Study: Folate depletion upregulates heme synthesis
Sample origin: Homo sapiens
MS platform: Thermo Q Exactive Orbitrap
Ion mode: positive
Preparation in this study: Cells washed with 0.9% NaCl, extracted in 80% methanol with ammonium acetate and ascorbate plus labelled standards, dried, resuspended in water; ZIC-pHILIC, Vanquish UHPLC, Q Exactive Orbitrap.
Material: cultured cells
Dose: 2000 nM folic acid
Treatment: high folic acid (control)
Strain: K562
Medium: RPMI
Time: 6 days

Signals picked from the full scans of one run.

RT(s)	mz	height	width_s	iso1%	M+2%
425	404.119	1.2e5	17	-	-
425	263.124	1.2e5	13	-	-
425	158.166	1.1e5	22	-	-
427	217.082	1.3e6	22	9	-
427	200.056	8.6e5	15	-	-
427	215.067	4.5e5	20	-	-
427	168.029	3.0e5	11	-	-
427	100.040	2.8e5	13	-	-
427	315.175	2.5e5	33	-	-
427	152.057	2.2e5	15	-	-
427	142.098	1.8e5	13	-	-
427	122.024	1.5e5	9	-	-
427	163.133	1.4e5	30	-	-
427	155.107	1.1e5	26	-	-
427	360.093	1.0e5	11	-	-
429	256.045	1.6e6	13	-	-
429	184.061	8.5e5	22	10	-
429	174.076	3.3e5	15	-	-
429	161.056	3.1e5	11	-	-
429	161.096	2.0e5	30	-	-
429	228.232	1.5e5	35	-	-
429	159.117	1.1e5	30	-	-
431	277.103	8.3e5	17	-	-
431	288.119	6.7e5	22	-	-
431	215.103	3.7e5	19	-	-
431	116.055	3.3e5	13	-	-
431	310.176	3.2e5	17	-	-
431	257.149	2.9e5	11	-	-
431	373.086	2.6e5	17	-	-
431	371.109	2.3e5	13	-	-
431	139.123	2.1e5	89	-	-
431	284.099	1.9e5	15	-	-
431	251.000	1.5e5	102	-	-
431	333.129	1.3e5	15	-	-
431	119.086	1.2e5	17	-	-
431	203.184	1.2e5	15	-	-
431	101.108	1.2e5	24	-	-
433	292.114	1.5e6	13	10	-
433	116.104	1.4e6	9	-	-
433	116.036	1.0e6	7	-	-
